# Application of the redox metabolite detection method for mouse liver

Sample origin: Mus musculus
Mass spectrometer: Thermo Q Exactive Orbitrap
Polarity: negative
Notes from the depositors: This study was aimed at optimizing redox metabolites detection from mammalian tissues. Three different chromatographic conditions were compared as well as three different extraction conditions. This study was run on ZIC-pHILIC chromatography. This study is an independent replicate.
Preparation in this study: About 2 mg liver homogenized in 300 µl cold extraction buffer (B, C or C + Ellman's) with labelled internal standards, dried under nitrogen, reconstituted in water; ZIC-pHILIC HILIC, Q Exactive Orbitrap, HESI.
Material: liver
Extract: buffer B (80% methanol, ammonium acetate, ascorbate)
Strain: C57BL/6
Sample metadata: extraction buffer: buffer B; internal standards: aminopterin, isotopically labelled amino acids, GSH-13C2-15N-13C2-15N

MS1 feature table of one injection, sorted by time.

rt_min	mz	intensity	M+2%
9.59	105.056	1.9e4	-
9.59	90.028	1.9e4	-
9.61	345.088	7.2e4	-
9.61	440.052	1.1e5	-
9.61	462.034	7.2e4	-
9.61	330.063	2.8e4	-
9.61	299.044	2.1e4	-
9.61	336.899	1.8e4	-
9.61	133.066	1.8e4	-
9.63	366.015	4.0e4	-
9.63	521.132	2.3e4	-
9.63	484.016	1.9e4	-
9.64	188.963	1.0e5	-
9.64	266.940	9.2e4	-
9.64	408.079	7.0e4	-
9.64	166.029	5.9e4	-
9.64	328.047	4.7e4	-
9.64	220.147	3.9e4	-
9.64	416.084	2.8e4	-
9.64	491.077	2.4e4	-
9.64	196.011	2.3e4	-
9.64	419.047	1.9e4	-
9.64	475.113	1.9e4	-
9.64	409.054	1.9e4	-
9.64	139.077	1.9e4	-
9.64	543.114	1.9e4	-
9.66	497.095	7.6e4	-
9.66	250.020	1.8e4	-
9.66	199.025	6.4e4	-
9.66	560.082	5.1e4	-
9.66	86.000	4.5e4	-
9.66	519.077	4.5e4	-
9.66	146.040	3.8e4	-
9.66	468.130	3.5e4	-
9.66	258.921	3.3e4	-
9.66	147.043	2.9e4	-
9.66	163.113	2.9e4	-
9.66	513.059	2.9e4	-
9.66	201.004	2.6e4	-
9.66	185.009	2.5e4	-
